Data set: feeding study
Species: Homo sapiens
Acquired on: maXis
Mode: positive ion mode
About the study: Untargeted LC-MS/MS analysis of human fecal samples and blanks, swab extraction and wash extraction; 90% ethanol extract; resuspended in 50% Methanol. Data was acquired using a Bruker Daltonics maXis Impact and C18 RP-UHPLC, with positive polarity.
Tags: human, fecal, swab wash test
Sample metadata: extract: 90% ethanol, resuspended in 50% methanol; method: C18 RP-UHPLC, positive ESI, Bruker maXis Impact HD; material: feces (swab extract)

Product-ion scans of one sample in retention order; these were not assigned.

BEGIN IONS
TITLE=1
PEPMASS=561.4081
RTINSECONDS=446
89.0611 2
113.0616 3
123.0443 3
137.0605 2
139.0782 3
165.0938 3
181.0889 4
193.0926 2
197.0841 2
209.0833 3
223.0979 2
283.1225 2
329.1652 3
561.4088 100
END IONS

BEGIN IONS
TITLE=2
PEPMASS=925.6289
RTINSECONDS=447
123.0429 3
123.0819 3
131.0729 7
181.0887 2
197.0821 2
209.0838 2
251.1313 2
255.1255 2
455.2357 2
477.2454 2
853.5991 2
922.0275 6
923.0375 2
925.6279 100
END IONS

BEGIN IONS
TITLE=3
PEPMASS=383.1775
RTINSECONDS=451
93.0720 62
95.0879 53
123.0450 96
123.0831 98
133.1051 47
137.1004 80
157.0214 49
179.1104 52
193.0884 66
197.0791 57
209.0861 60
237.1151 100
255.1272 99
381.1904 66
END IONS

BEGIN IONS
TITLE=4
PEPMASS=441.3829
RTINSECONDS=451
95.0880 100
107.0884 45
109.1036 60
119.0885 45
121.1040 69
133.1041 87
135.1196 79
147.1198 60
149.1365 48
161.1371 56
175.1532 48
203.1836 41
229.2018 63
247.2108 50
END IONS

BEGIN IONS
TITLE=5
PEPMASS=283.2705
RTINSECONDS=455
79.0569 47
81.0724 60
83.0881 67
93.0728 90
95.0881 90
97.0669 42
97.1035 66
107.0882 98
109.1039 36
111.0827 37
121.1043 89
135.1202 100
139.1148 37
149.1369 76
END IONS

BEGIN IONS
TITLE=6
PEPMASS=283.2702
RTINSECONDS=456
69.0720 43
79.0570 32
81.0722 50
83.0880 73
93.0725 83
95.0879 94
97.0677 50
97.1039 69
107.0878 97
109.1043 40
111.0838 32
121.1040 79
135.1202 100
149.1361 65
END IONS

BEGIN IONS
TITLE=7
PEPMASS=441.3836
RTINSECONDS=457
95.0879 100
109.1035 35
121.1037 41
133.1041 35
135.1202 47
137.1353 36
161.1363 37
175.1528 43
177.1684 35
187.1528 35
201.1687 53
203.1852 41
229.2012 71
423.3710 37
END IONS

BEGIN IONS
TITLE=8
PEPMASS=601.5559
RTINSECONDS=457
123.0442 23
135.1202 20
137.0610 21
139.1154 23
149.1372 26
153.1304 27
163.1530 22
167.1475 24
191.1844 22
209.0843 27
247.2486 74
265.2584 100
266.2618 25
283.2714 86
END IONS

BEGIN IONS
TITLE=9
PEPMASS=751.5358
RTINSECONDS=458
99.0830 2
115.0783 1
123.0435 2
133.0897 2
137.0619 2
181.0878 2
195.1056 2
197.0833 2
209.0828 2
267.1286 1
367.1827 2
403.2105 1
749.4298 1
751.5370 100
END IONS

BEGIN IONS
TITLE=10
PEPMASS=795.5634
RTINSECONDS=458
123.0450 2
123.0830 1
133.0896 3
137.0590 1
177.1158 2
181.0887 3
197.0842 1
207.1040 1
209.0824 2
211.1013 2
253.1138 2
255.1279 1
403.2029 2
795.5641 100
END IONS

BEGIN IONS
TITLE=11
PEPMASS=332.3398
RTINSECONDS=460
91.0569 80
92.0595 7
123.0827 4
240.2747 100
241.2780 20
332.3393 94
END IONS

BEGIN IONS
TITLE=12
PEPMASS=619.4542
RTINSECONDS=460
123.0452 1
133.0898 1
197.0843 1
267.1281 1
329.1674 1
393.9807 1
413.9901 1
415.9832 1
456.0015 1
476.0046 2
478.0023 2
540.0219 5
558.0287 2
619.4552 100
END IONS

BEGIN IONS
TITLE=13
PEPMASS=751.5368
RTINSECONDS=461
123.0457 1
131.0727 2
133.0893 2
137.0615 2
181.0869 2
197.0853 2
207.1044 1
209.0822 2
237.1151 1
253.1102 1
295.1601 1
381.1955 1
749.4564 1
751.5369 100
END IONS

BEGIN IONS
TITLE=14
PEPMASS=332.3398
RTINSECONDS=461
91.0566 93
92.0603 8
240.2746 100
241.2779 13
332.3402 99
END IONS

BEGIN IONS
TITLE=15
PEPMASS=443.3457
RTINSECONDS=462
95.0880 22
109.1035 15
121.1042 18
135.1202 24
147.1200 16
149.1358 16
161.1361 22
163.1523 29
165.0948 20
175.1527 21
203.1845 27
215.1852 19
229.2003 23
443.3455 100
END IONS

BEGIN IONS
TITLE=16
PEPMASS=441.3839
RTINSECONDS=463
95.0880 71
107.0884 54
121.1042 64
133.1044 59
135.1201 63
147.1205 54
149.1363 57
161.1364 77
163.1520 100
175.1524 66
189.1684 50
203.1843 90
215.1846 64
229.2008 70
END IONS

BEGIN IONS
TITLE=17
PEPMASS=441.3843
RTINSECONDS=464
95.0882 80
107.0883 58
121.1043 69
133.1045 63
135.1203 70
147.1206 56
149.1363 60
161.1365 80
163.1523 100
175.1524 69
189.1687 53
203.1846 82
215.1850 62
229.2011 75
END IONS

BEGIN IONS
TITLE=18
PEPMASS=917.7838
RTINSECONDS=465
189.1682 8
203.1846 14
207.1796 8
215.1849 8
217.2007 11
219.1799 10
221.1954 14
233.1964 9
247.2128 12
383.3406 9
423.3737 73
424.3769 23
441.3842 100
442.3876 33
END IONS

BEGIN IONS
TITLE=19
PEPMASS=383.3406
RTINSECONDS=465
95.0886 16
107.0883 20
109.1039 18
121.1045 25
133.1043 16
149.1366 26
161.1364 34
163.1524 100
175.1519 29
177.1698 30
189.1696 23
201.1692 19
215.1843 34
383.3412 19
END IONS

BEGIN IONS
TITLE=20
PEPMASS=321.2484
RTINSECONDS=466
97.0658 12
113.9652 12
121.1031 10
133.1030 10
137.0996 9
139.0785 9
153.0280 8
159.1178 11
161.1400 14
165.0950 49
261.1494 9
263.1339 9
303.1620 8
321.2481 100
END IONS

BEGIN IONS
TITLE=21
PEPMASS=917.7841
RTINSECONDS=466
109.1032 8
177.1675 9
189.1695 12
195.1778 9
203.1840 13
207.1807 13
209.0845 8
221.1961 11
233.1969 14
383.3399 11
423.3733 70
424.3763 18
441.3835 100
442.3898 35
END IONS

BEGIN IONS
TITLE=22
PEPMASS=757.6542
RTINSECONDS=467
141.1311 15
163.1518 10
203.1849 16
217.1995 11
219.1807 11
253.2597 12
263.2448 11
281.2562 36
299.2653 100
300.2693 25
423.3730 35
424.3774 12
441.3847 32
442.3867 12
END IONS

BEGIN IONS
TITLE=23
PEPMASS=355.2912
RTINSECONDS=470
109.0661 4
121.0660 5
121.1050 6
123.0448 5
123.0835 8
159.1216 5
183.0683 4
193.0864 5
197.0835 9
209.0843 12
223.1013 5
293.1494 4
353.1624 4
355.2898 100
END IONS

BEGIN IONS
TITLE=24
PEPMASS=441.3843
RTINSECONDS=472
95.0878 100
109.1041 53
119.0886 50
121.1041 56
133.1046 60
135.1205 72
147.1207 57
149.1365 77
159.1210 54
161.1369 87
163.1525 76
175.1530 59
203.1844 52
229.2001 51
END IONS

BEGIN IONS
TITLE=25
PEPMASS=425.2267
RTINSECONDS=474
95.0886 24
107.0888 41
121.1050 34
123.0451 45
123.0834 29
133.1036 35
159.1204 38
163.1513 22
165.0957 100
180.9940 28
187.1554 32
237.1148 43
365.2020 58
425.2256 98
END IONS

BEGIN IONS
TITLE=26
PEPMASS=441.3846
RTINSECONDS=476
95.0883 100
107.0882 55
119.0885 53
121.1042 66
133.1044 59
135.1201 82
149.1369 70
159.1209 51
161.1368 79
163.1527 74
175.1530 71
203.1851 59
215.1848 49
229.2011 54
END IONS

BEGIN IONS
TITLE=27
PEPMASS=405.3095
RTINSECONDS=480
123.0839 7
151.0790 100
152.0825 13
177.0944 4
191.1117 15
205.1275 4
END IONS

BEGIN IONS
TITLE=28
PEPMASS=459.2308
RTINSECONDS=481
99.0476 10
109.1046 13
123.0450 34
123.0851 16
123.1177 10
137.0622 12
137.1004 15
165.0949 100
181.0888 22
193.0916 10
197.0838 12
253.1504 10
255.1257 22
457.3611 83
END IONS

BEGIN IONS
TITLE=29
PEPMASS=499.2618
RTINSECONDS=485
123.0448 92
123.0822 55
123.1207 32
137.0610 42
181.0859 100
193.0896 45
195.1038 52
209.0831 33
223.0977 36
237.1138 63
251.1340 43
255.1268 38
295.1568 29
497.2484 33
END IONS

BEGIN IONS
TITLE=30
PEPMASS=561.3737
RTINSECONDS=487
123.0449 8
123.0831 7
131.0714 6
181.0864 4
209.0811 5
223.1000 5
255.1249 6
267.1295 5
329.1678 4
525.3607 37
525.8628 19
526.3580 8
559.3187 5
561.3727 100
END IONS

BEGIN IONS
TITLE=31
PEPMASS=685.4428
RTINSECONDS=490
123.0448 12
131.0724 15
181.0868 6
193.0885 5
197.0806 7
209.0831 8
237.1148 6
253.1100 5
255.1241 6
329.1634 5
341.1611 5
649.4268 13
649.9302 9
685.4365 100
END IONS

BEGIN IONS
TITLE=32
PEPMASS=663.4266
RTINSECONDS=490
97.0677 5
117.0936 7
123.0434 11
131.0733 10
137.0600 10
197.0827 8
209.0821 7
255.1249 5
323.1549 5
329.1591 6
345.1593 5
627.4125 14
627.9101 8
663.4217 100
END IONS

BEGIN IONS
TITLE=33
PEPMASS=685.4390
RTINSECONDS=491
123.0444 12
131.0715 13
181.0890 10
195.1026 7
197.0830 6
209.0831 13
211.1001 6
253.1430 6
311.1509 6
329.1641 10
337.1686 6
649.4261 13
649.9316 10
685.4359 100
END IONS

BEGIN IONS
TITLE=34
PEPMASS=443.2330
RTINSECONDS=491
107.0869 11
109.1034 15
121.0650 14
123.0446 43
123.1193 18
137.0601 13
165.0943 100
179.0732 14
181.0865 20
183.0648 15
197.0804 23
209.0829 18
237.1128 16
255.1236 19
END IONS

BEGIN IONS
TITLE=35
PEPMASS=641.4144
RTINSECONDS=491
123.0443 10
131.0749 11
137.0604 6
181.0844 5
197.0837 6
209.0830 15
211.0972 6
255.1257 6
267.1259 6
329.1613 9
341.1623 6
605.4001 9
605.9007 7
641.4095 100
END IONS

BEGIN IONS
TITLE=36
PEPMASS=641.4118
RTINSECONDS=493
123.0440 16
131.0720 12
137.0595 12
181.0887 12
193.0869 8
197.0810 9
209.0825 9
223.0971 8
237.1127 10
255.1225 8
295.1550 9
329.1625 9
605.4003 17
641.4094 100
END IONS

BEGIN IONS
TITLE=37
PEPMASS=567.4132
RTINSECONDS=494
95.0866 22
109.1030 16
123.0434 21
147.1181 14
159.1188 15
161.1351 15
177.1662 20
189.1672 18
201.1664 43
203.1825 44
215.1834 27
269.2299 18
423.3697 100
424.3721 33
END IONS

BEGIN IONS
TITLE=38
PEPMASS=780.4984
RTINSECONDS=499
123.0439 12
123.0830 10
131.0717 13
137.0593 11
181.0852 7
195.1027 6
209.0817 9
211.0991 6
253.1055 6
329.1603 8
403.1981 6
744.4836 9
744.9863 9
780.4940 100
END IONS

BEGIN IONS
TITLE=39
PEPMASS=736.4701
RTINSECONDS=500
97.0670 4
123.0438 8
131.0721 12
181.0852 5
197.0829 5
209.0810 7
237.1138 4
238.0779 4
267.1259 4
323.1502 4
700.4516 9
700.9543 7
701.4585 5
736.4677 100
END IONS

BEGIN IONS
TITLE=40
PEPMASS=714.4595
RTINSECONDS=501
123.0435 8
131.0722 9
137.0585 7
181.0862 8
195.1005 4
197.0839 8
209.0812 8
223.0965 4
295.1563 4
329.1638 4
397.1849 5
678.4473 6
678.9482 5
714.4545 100
END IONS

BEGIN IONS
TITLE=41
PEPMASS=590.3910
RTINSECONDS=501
123.0434 9
131.0727 9
137.0590 9
181.0845 11
197.0806 7
209.0815 7
223.0978 6
255.1214 8
329.1618 9
343.1745 6
554.3801 38
554.8808 28
555.3802 7
590.3884 100
END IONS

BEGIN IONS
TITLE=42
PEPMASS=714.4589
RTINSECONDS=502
123.0425 10
123.0824 6
131.0717 12
137.0587 8
163.0749 5
181.0864 7
195.1036 5
197.0801 8
209.0819 9
223.0985 7
329.1555 6
678.4465 9
678.9472 8
714.4562 100
END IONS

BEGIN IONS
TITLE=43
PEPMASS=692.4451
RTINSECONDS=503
113.0612 5
123.0453 5
123.0811 7
131.0719 12
137.0588 7
181.0863 5
197.0804 5
209.0810 7
255.1256 7
295.1563 6
329.1621 8
656.4282 9
656.9352 9
692.4412 100
END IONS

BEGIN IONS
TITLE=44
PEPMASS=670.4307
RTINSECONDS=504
123.0442 12
123.0815 9
131.0718 11
137.0585 10
195.1010 7
197.0808 8
209.0809 12
223.0943 7
237.1126 8
309.1703 7
329.1607 11
634.4136 15
634.9151 10
670.4278 100
END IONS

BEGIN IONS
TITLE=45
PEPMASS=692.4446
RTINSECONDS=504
123.0436 13
123.0818 10
131.0726 17
195.1040 10
197.0807 14
209.0815 11
237.1130 10
255.1238 11
329.1608 16
385.1860 11
387.2050 11
656.4287 16
656.9389 10
692.4407 100
END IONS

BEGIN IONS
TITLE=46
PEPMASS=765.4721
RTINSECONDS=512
117.0897 3
123.0405 8
123.0787 3
131.0685 17
181.0824 5
195.0987 3
197.0766 5
209.0767 4
237.1081 3
385.1822 4
729.4570 7
729.9573 4
730.4589 3
765.4698 100
END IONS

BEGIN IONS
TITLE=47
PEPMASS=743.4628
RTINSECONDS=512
123.0408 4
131.0680 10
137.0557 6
157.1199 5
181.0813 5
209.0763 5
237.1059 6
253.1012 4
255.1190 4
367.1688 4
707.4523 8
707.9503 6
708.4467 5
743.4587 100
END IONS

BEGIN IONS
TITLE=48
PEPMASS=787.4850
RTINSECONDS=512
123.0406 9
123.0792 8
131.0687 14
195.0954 8
197.0765 8
209.0745 10
211.0889 6
223.0922 7
237.1066 6
255.1185 6
267.1154 8
751.4673 13
751.9760 8
787.4821 100
END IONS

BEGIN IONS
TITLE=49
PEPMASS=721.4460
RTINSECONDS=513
117.0891 3
123.0388 6
131.0678 11
137.0543 5
157.1196 3
179.1017 3
181.0815 4
195.0955 3
197.0744 3
209.0759 3
685.4339 9
685.9319 5
719.4572 3
721.4417 100
END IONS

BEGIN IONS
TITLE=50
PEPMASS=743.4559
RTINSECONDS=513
117.0883 3
123.0397 10
123.0772 4
131.0689 11
133.0833 4
157.1193 4
181.0812 5
197.0773 4
209.0768 4
237.1038 4
255.1165 6
707.4456 6
707.9483 5
743.4543 100
END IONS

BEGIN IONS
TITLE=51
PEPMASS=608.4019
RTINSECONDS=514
103.0732 30
123.0395 29
123.0787 21
131.0682 100
137.0559 37
181.0808 31
195.0941 18
197.0742 25
209.0753 29
235.1284 17
237.1053 22
271.1088 19
309.1230 17
323.1429 18
END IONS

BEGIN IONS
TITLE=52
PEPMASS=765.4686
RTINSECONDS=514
123.0391 18
123.0781 9
131.0676 15
181.0825 11
195.0971 13
197.0746 14
211.0917 10
237.1081 11
238.0716 18
251.1226 8
255.1155 9
729.9646 10
763.3898 9
765.4659 100
END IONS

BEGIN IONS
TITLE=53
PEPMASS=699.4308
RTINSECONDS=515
123.0396 6
123.0783 4
131.0679 7
137.0540 6
181.0809 5
209.0748 6
223.0898 5
237.1044 6
323.1404 4
663.4169 9
663.9167 5
664.4208 4
670.4227 5
699.4266 100
END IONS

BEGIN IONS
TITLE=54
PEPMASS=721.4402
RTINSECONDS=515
123.0392 10
123.0792 5
131.0672 9
137.0548 6
181.0796 5
193.0806 5
195.0955 6
197.0764 5
255.1193 5
685.4302 9
718.7788 5
719.1049 6
719.4492 8
721.4393 100
END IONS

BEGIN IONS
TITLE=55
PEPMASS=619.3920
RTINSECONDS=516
123.0392 17
169.0829 12
183.0583 10
197.0744 16
223.0896 12
329.1529 14
455.9845 11
475.9849 16
477.9806 24
539.9942 67
558.0017 22
583.3816 34
583.8817 23
619.3903 100
END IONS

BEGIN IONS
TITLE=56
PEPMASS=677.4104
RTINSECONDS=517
99.0412 6
123.0375 15
131.0674 9
137.0537 8
197.0718 13
209.0724 10
223.0885 6
237.1069 8
255.1143 9
329.1513 8
341.1503 9
675.0786 11
675.4146 9
677.4100 100
END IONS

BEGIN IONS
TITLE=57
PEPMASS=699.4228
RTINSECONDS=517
123.0384 22
131.0672 24
137.0547 15
179.0629 12
195.0963 11
197.0752 16
209.0723 19
237.1043 19
255.1138 11
323.1386 12
385.1738 13
663.4078 12
663.9110 12
699.4230 100
END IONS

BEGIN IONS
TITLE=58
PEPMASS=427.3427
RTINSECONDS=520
123.0370 11
123.0756 9
137.0917 6
139.0705 8
149.0918 12
163.1062 10
165.0856 100
166.0890 16
175.1052 8
177.0848 13
191.0999 15
195.0920 6
203.0998 11
205.1160 14
END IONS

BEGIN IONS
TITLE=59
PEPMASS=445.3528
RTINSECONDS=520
109.0972 9
123.0370 18
123.0753 11
139.0706 10
149.0902 10
165.0856 100
166.0883 19
177.0841 21
179.0999 11
181.0765 12
191.0997 11
205.1145 24
255.1114 13
427.3420 10
END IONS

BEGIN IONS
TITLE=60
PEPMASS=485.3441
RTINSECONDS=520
99.0399 5
123.0374 19
123.0751 5
137.0523 6
153.0864 5
181.0787 7
193.0766 7
197.0712 11
209.0712 12
237.1022 5
251.1153 5
255.1136 9
281.1270 5
485.3419 100
END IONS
